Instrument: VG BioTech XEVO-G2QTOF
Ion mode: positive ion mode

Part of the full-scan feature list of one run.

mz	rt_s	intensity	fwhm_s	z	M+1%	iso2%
101.964	767	4.5e2	1	-	-	-
233.077	767	4.0e2	1	-	-	-
132.034	767	3.2e2	1	-	-	-
234.018	767	6.2e2	1	-	-	-
147.954	767	6.1e2	1	-	-	-
190.977	767	5.0e2	2	-	-	-
453.785	767	4.5e2	1	-	-	-
159.007	767	3.8e2	1	-	-	-
186.017	767	3.5e2	0	-	-	-
158.095	767	2.9e2	3	-	-	-
490.813	767	2.9e2	1	-	-	-
172.987	767	3.6e2	1	-	-	-
381.080	767	2.9e2	1	-	-	-
274.903	767	4.4e2	1	-	-	-
202.994	767	4.1e2	1	-	-	-
188.034	767	3.6e2	1	-	-	-
116.070	767	3.4e2	2	-	-	-
445.850	767	2.8e2	0	-	-	-
151.036	767	6.0e2	1	-	-	-
288.891	767	5.9e2	0	-	-	-
332.915	767	5.5e2	1	-	-	-
494.816	767	5.1e2	1	-	-	-
334.909	767	4.7e2	1	-	-	-
273.894	767	4.3e2	1	-	-	-
172.983	767	4.2e2	1	-	-	-
265.889	767	3.7e2	1	-	-	-
315.930	767	3.2e2	1	-	-	-
147.952	767	3.2e2	1	-	-	-
301.890	767	3.2e2	0	-	-	-
225.987	767	2.9e2	2	-	-	-
288.943	767	2.9e2	1	-	-	-
303.894	768	6.5e2	1	-	-	-
125.986	768	4.8e2	1	-	-	-
308.887	768	3.5e2	1	-	-	-
102.034	768	3.3e2	1	-	-	-
158.986	768	3.2e2	2	-	-	-
260.954	768	2.6e2	1	-	-	-
201.981	768	5.7e2	1	-	-	-
147.075	768	5.2e2	1	-	-	-
180.003	768	4.9e2	1	-	-	-
354.933	768	4.7e2	1	-	-	-
186.021	768	3.7e2	1	-	-	-
100.012	768	3.7e2	1	-	-	-
284.914	768	3.6e2	1	-	-	-
167.013	768	3.4e2	2	-	-	-
221.998	768	2.8e2	2	-	-	-
263.892	768	2.8e2	1	-	-	-
179.994	768	3.4e2	1	-	-	-
145.976	768	2.9e2	1	-	-	-
113.518	768	4.5e2	1	-	-	-
260.882	768	3.8e2	1	-	-	-
282.915	768	3.2e2	1	-	-	-
278.900	768	3.0e2	1	-	-	-
354.938	768	3.0e2	1	-	-	-
183.987	768	6.1e2	1	-	-	-
313.904	768	5.9e2	1	-	-	-
297.897	768	2.9e2	2	-	-	-
148.972	768	5.8e2	2	-	-	-
196.995	768	3.4e2	1	-	-	-
180.968	768	3.0e2	2	-	-	-
241.888	768	2.8e2	1	-	-	-
203.971	768	4.2e2	2	-	-	-
341.919	768	3.9e2	1	-	-	-
153.997	768	3.8e2	0	-	-	-
155.968	768	3.5e2	1	-	-	-
149.968	768	3.5e2	1	-	-	-
273.898	768	2.8e2	1	-	-	-
272.896	768	2.7e2	1	-	-	-
148.060	768	2.6e2	1	-	-	-
201.976	768	6.5e2	2	-	-	-
201.009	768	3.9e2	1	-	-	-
313.909	768	3.8e2	1	-	-	-
301.905	768	3.5e2	0	-	-	-
247.942	768	2.9e2	1	-	-	-
462.822	768	2.7e2	2	-	-	-
301.890	768	5.7e2	1	-	-	-
303.897	768	4.2e2	1	-	-	-
271.902	768	4.2e2	1	-	-	-
108.961	768	3.3e2	1	-	-	-
138.967	769	3.4e2	1	-	-	-
160.961	769	3.1e2	1	-	-	-
167.998	769	4.8e2	2	-	-	-
184.961	769	5.2e2	2	-	-	-
271.896	769	5.0e2	1	-	-	-
304.888	769	4.0e2	1	-	-	-
165.983	769	3.9e2	2	-	-	-
138.994	769	5.5e2	3	-	-	-
260.887	769	2.8e2	1	-	-	-
176.973	769	2.7e2	1	-	-	-
145.932	769	4.5e2	1	-	-	-
187.961	769	5.1e2	2	-	-	-
140.964	769	3.6e2	1	-	-	-
147.077	769	2.7e2	1	-	-	-
204.966	769	2.6e2	2	-	-	-
272.898	770	3.1e2	1	-	-	-
125.965	770	3.9e2	2	-	-	-
113.020	770	3.9e2	1	-	-	-
184.965	770	3.9e2	2	-	-	-
285.898	770	2.9e2	1	-	-	-
259.890	770	4.0e2	1	-	-	-
304.896	770	3.9e2	1	-	-	-
275.884	770	2.9e2	1	-	-	-
170.470	770	5.6e2	3	-	-	-
153.010	770	2.8e2	1	-	-	-
168.484	770	2.7e2	2	-	-	-
130.009	770	5.4e2	2	-	-	-
187.957	770	4.0e2	1	-	-	-
155.994	770	3.4e2	1	-	-	-
200.975	770	3.1e2	2	-	-	-
145.928	770	4.8e2	1	-	-	-
148.472	770	4.7e2	2	-	-	-
183.961	770	3.8e2	1	-	-	-
128.971	770	3.3e2	3	-	-	-
299.914	771	5.2e2	2	-	-	-
114.970	771	3.0e2	1	-	-	-
146.975	771	6.1e2	2	-	-	-
141.981	771	3.0e2	1	-	-	-
221.995	771	2.8e2	1	-	-	-
170.979	771	2.6e2	1	-	-	-
183.963	771	4.8e2	1	-	-	-
199.975	771	5.0e2	1	-	-	-
181.992	771	2.8e2	1	-	-	-
125.969	771	2.6e2	1	-	-	-
152.996	771	3.5e2	1	-	-	-
148.476	771	2.8e2	1	-	-	-
241.883	771	2.7e2	1	-	-	-
145.932	771	3.5e2	1	-	-	-
143.961	771	4.8e2	1	-	-	-
138.993	771	3.9e2	1	-	-	-
270.891	772	4.8e2	1	-	-	-
180.994	772	4.8e2	1	-	-	-
301.906	772	3.4e2	1	-	-	-
149.960	772	3.4e2	1	-	-	-
341.918	772	3.1e2	1	-	-	-
137.967	772	2.7e2	2	-	-	-
297.903	772	2.6e2	1	2	42	-
176.973	772	4.1e2	3	-	-	-
304.895	772	5.4e2	2	-	-	-
227.984	772	3.4e2	1	-	-	-
153.010	772	2.7e2	1	-	-	-
259.893	772	3.4e2	1	-	-	-
149.957	772	5.6e2	1	-	-	-
200.975	772	2.8e2	1	-	-	-
145.983	772	3.7e2	1	-	-	-
149.986	772	3.5e2	1	-	-	-
149.989	772	5.1e2	4	-	-	-
170.473	773	4.7e2	1	-	-	-
241.887	773	4.2e2	1	1	27	-
117.933	773	3.9e2	1	-	-	-
187.958	773	3.7e2	2	-	-	-
155.998	773	3.3e2	0	-	-	-
180.992	773	5.2e2	1	-	-	-
328.890	773	4.3e2	1	-	-	-
148.972	773	3.3e2	1	-	-	-
186.986	773	3.8e2	1	-	-	-
294.862	773	3.7e2	1	-	-	-
146.971	773	3.7e2	1	-	-	-
148.475	773	3.5e2	1	-	-	-
114.973	773	3.5e2	1	-	-	-
131.930	773	5.6e2	2	-	-	-
153.985	773	3.5e2	1	-	-	-
294.868	773	3.5e2	1	-	-	-
127.458	773	3.5e2	3	-	-	-
155.992	773	2.9e2	2	-	-	-
203.972	774	6.5e2	2	-	-	-
112.956	774	4.6e2	4	-	-	-
149.954	774	4.4e2	1	-	-	-
197.981	774	4.3e2	1	-	-	-
160.950	774	3.6e2	2	-	-	-
184.957	774	2.8e2	1	-	-	-
186.982	774	4.1e2	1	-	-	-
152.993	774	2.7e2	1	-	-	-
512.826	774	5.7e2	2	-	-	-
175.954	774	5.0e2	1	-	-	-
529.815	774	3.5e2	1	-	-	-
168.484	774	2.9e2	2	-	-	-
114.969	774	2.7e2	2	-	-	-
111.985	774	5.9e2	5	-	-	-
138.993	774	5.6e2	1	-	-	-
320.877	774	5.1e2	1	-	-	-
145.930	774	4.8e2	5	-	-	-
144.980	774	3.0e2	2	-	-	-
112.520	774	4.5e2	3	-	-	-
100.510	774	2.7e2	2	-	-	-
176.971	774	5.0e2	1	-	-	-
276.897	774	4.0e2	4	-	-	-
145.985	774	2.9e2	1	-	-	-
246.866	774	2.7e2	1	-	-	-
128.972	775	2.7e2	2	-	-	-
141.984	775	2.9e2	0	-	-	-
138.995	775	4.2e2	2	-	-	-
153.987	775	4.6e2	1	-	-	-
114.965	775	2.9e2	2	-	-	-
113.016	775	4.8e2	2	1	15	-
111.524	775	4.5e2	1	-	-	-
201.009	775	3.0e2	1	-	-	-
146.982	775	2.6e2	1	-	-	-
146.974	775	4.3e2	1	-	-	-
246.862	775	3.3e2	1	-	-	-
149.990	775	3.2e2	1	-	-	-
